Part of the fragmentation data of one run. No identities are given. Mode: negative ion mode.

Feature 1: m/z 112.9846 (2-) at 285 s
68.995 100

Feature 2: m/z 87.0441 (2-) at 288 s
87.044 100
70.700 2
75.544 2
82.514 2
78.791 2
82.800 2
54.129 2
75.628 2
69.319 1
53.633 1
64.418 1
61.034 1
52.499 1
60.506 1

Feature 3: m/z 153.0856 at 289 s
111.075 100
110.071 43
153.086 25
111.068 15
126.056 7
82.048 5
58.029 4

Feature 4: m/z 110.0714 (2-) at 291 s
110.071 100
80.037 31
81.045 20
86.131 2
82.198 2
75.264 2
75.260 2
78.640 2
58.942 2
82.257 2
75.208 1
82.234 1
96.235 1
78.589 1
78.584 1
82.141 1
86.067 1
75.203 1
86.106 1
77.952 1
90.210 1
86.100 1

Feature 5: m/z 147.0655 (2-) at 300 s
147.066 100
71.049 49

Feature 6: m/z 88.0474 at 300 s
88.048 100
82.418 4
86.362 3
75.344 3
78.947 3
78.781 3
78.700 2
66.454 2
69.232 2
69.405 2
55.543 2
54.632 2

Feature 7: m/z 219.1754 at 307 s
219.176 100
87.007 3
161.045 3
133.065 1
94.895 1

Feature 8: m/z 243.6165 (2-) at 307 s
243.617 100
96.959 16
300.352 2
79.956 1
95.951 1

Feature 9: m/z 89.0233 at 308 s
89.023 100
71.012 2
75.915 2
79.015 2
72.062 2
60.048 2

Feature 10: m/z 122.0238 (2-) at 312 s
122.024 100
78.033 15
132.446 5
78.831 5
82.567 4
138.078 4
86.415 4
86.289 4
90.494 4
75.511 4
90.586 4
54.125 4
58.934 4
75.569 4
94.029 4
78.906 4
75.424 4
82.412 4
90.500 3
82.530 3
77.942 3
130.538 3

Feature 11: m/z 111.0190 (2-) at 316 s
111.019 100
85.836 5
70.699 4
58.939 4
75.017 4
75.012 4
82.119 4
121.794 4
78.370 4
75.079 4
85.810 3
78.513 3
75.134 3
78.508 3
94.413 3
116.151 3
79.280 3
103.341 3
61.221 3

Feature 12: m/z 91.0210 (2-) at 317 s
74.990 100
93.000 68
91.021 20
59.966 10

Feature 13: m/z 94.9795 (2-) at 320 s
76.969 100
94.980 41

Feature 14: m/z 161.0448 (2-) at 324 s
87.008 100
161.045 19
71.049 5
73.029 5
143.034 4

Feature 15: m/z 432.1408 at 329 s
204.067 100
158.061 5
130.065 5
300.352 5
116.050 4

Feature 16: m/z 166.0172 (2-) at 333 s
166.018 100
79.956 44
80.964 3

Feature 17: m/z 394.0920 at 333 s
166.017 100
79.956 28
300.333 4

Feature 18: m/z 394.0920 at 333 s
166.017 100
79.956 27

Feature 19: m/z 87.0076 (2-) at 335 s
87.008 100
90.532 16
70.702 15
94.908 15
82.379 14
72.232 14
82.415 14
78.794 12
72.286 12
78.855 12
96.235 12
62.044 11
68.610 11
66.482 11
68.312 10
63.593 10
68.449 10
60.122 10
52.002 9

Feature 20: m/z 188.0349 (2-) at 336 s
116.050 100
142.087 10
188.035 6
144.045 4

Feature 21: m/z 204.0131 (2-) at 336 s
158.061 100
186.056 50
116.050 35
130.065 28
142.066 25
72.992 20
128.050 17

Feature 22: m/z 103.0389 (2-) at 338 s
103.039 100
57.034 64

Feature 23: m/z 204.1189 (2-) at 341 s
158.061 100
186.056 54
116.050 38
142.065 28
130.065 27
72.992 21
128.050 19

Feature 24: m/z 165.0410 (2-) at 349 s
165.041 100
108.019 16
126.030 7
147.044 3
149.009 2
65.998 2
82.534 1
119.049 1
86.416 1

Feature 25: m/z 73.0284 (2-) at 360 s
73.028 100

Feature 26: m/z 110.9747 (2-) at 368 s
110.975 100
79.956 27
95.951 6
80.964 3

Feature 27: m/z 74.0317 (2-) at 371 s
74.032 100

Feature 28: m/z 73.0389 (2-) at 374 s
73.029 100

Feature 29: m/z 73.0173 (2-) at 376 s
73.028 100

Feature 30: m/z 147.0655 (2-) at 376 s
147.066 100
101.060 43
71.049 9
59.013 8
57.033 2
85.028 2

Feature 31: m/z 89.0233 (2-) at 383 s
89.023 100
71.013 2
95.121 2
86.370 2
65.756 2
78.963 2
107.892 2
72.364 2
75.435 2
63.949 1
61.492 1
69.421 1

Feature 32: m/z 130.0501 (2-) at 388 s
88.039 100
130.050 12

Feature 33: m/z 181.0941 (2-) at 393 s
163.040 100
135.044 57
119.049 24
72.992 17
134.037 16

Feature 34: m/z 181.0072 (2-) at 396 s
163.040 100
135.044 55
119.049 21
72.992 16
134.037 13

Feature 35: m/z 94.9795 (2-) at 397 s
76.969 100
94.980 41

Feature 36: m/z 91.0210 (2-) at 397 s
74.990 100
93.000 69
91.021 18
59.966 11
75.961 4

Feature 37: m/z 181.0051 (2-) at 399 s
163.040 100
135.044 56
119.049 21
72.992 18
134.037 17
107.049 4

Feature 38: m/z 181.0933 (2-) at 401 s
163.040 100
135.044 60
119.049 24
72.992 19
134.037 18
107.049 4

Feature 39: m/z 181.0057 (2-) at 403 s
163.040 100
135.044 56
119.049 22
72.992 18
134.037 14

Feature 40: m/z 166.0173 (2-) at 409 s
166.018 100
79.956 58
106.980 7
80.964 4
124.006 3

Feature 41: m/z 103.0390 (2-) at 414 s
59.013 100
103.039 60
57.033 16
121.798 5
96.237 5
82.323 4
75.167 4
110.766 4

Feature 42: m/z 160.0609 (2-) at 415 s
74.024 100
116.035 42
98.024 28
160.061 27
70.029 16
116.049 10
72.044 7
88.039 7
86.023 5
98.060 5

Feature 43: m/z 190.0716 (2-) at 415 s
190.072 100
172.061 24
146.082 19
72.044 12
74.060 8
146.045 7
98.060 7
118.050 7
89.023 5
102.055 5
128.071 4
88.039 4
55.018 3
71.013 3
107.889 1
89.775 1
78.232 1
132.620 1
85.649 1

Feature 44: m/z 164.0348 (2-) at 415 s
147.045 100
72.008 25
120.045 12

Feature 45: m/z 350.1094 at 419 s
87.008 100
350.110 18
170.045 17
98.060 6
300.352 5

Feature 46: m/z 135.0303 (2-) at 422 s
135.031 100
92.024 64
65.014 8
85.028 6
71.013 3
73.029 3

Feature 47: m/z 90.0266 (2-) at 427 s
90.027 100
72.016 5
107.891 5
77.949 4
95.337 4
100.513 4
86.369 4
58.940 3
60.013 3

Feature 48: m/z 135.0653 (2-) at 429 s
92.024 100
85.028 42
71.013 16
73.028 15
135.065 14
65.014 12
101.024 7
59.013 7
81.034 6
103.039 5
117.055 5

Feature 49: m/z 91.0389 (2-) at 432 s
74.990 100
93.000 72
59.013 44
59.966 10
75.961 5
72.992 4

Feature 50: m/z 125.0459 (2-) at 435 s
125.046 100
82.040 12
108.019 10
107.035 9
107.889 1
82.899 1
132.656 1
121.793 1
79.236 1
86.780 1
77.948 1
70.702 1
75.828 1
79.254 1
69.659 1
105.497 1
117.129 1
80.024 1
82.830 1
86.373 1
82.978 1
72.640 1

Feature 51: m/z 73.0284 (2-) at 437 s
73.028 100
58.941 1
86.373 1
77.952 1

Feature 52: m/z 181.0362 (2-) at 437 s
181.036 100
163.040 26
135.044 12
138.030 11
119.049 5
166.013 5
134.036 4
72.992 4
110.035 4
156.041 3
123.007 3
83.024 2
79.956 1

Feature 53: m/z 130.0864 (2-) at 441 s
130.087 100
86.369 1
132.621 1
66.034 1
78.971 1
78.830 1
121.797 1
96.235 1
82.574 1
58.941 1
77.841 1
52.092 1

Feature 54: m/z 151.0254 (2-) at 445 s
151.026 100
108.019 25
107.049 4
126.030 2
59.013 2
154.576 1

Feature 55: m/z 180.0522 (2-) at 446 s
180.052 100
135.030 21
163.026 15
122.022 7
66.009 6
137.046 4
92.024 4
165.028 3
120.006 2
154.514 1
149.009 1
92.011 1
64.418 1
132.466 1

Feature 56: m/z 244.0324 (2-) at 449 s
181.036 100
154.062 16
61.987 6

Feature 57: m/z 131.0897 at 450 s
131.090 100
85.065 8
78.975 1

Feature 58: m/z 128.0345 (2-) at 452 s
128.035 100
132.597 1
82.029 1
54.127 1
75.506 1
79.024 1
77.944 1
82.788 1
69.531 1
70.699 1
138.588 1
78.858 1
72.295 1
75.395 1
138.573 1
77.900 1
67.869 1
121.787 1
130.292 1
71.033 1
58.938 1
75.565 1

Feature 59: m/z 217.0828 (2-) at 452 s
217.083 100
199.072 50
128.034 23
101.071 21
173.093 14
155.082 14
84.045 11
127.050 10
88.039 5
173.056 4
145.061 4

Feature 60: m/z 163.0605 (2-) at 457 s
163.061 100
73.028 64
145.050 36
99.044 12
71.013 8
81.034 5
83.013 3
101.023 3

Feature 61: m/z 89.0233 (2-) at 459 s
89.023 100
71.012 2
87.007 1
96.235 1
58.941 1
82.510 1
77.950 1
75.521 1
82.727 1
59.013 1
82.451 1
78.949 1
82.670 1
70.703 1
60.021 1
75.939 1
52.907 1
69.267 1
55.124 1

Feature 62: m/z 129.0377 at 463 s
129.038 100
83.032 1
82.060 1
90.121 1

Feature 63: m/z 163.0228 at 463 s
73.028 100
145.050 57
99.044 18
71.013 9
81.034 7
83.013 5

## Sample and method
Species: Homo sapiens
Mass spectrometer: Thermo Q Exactive HF hybrid Orbitrap
Time: infancy
Material: feces
Clinical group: peanut allergic
Sample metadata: chromatography: HILIC; SeQuant ZIC-pHILIC (150 x 2.1 mm,5um); allergic infant: Allergic infant
Data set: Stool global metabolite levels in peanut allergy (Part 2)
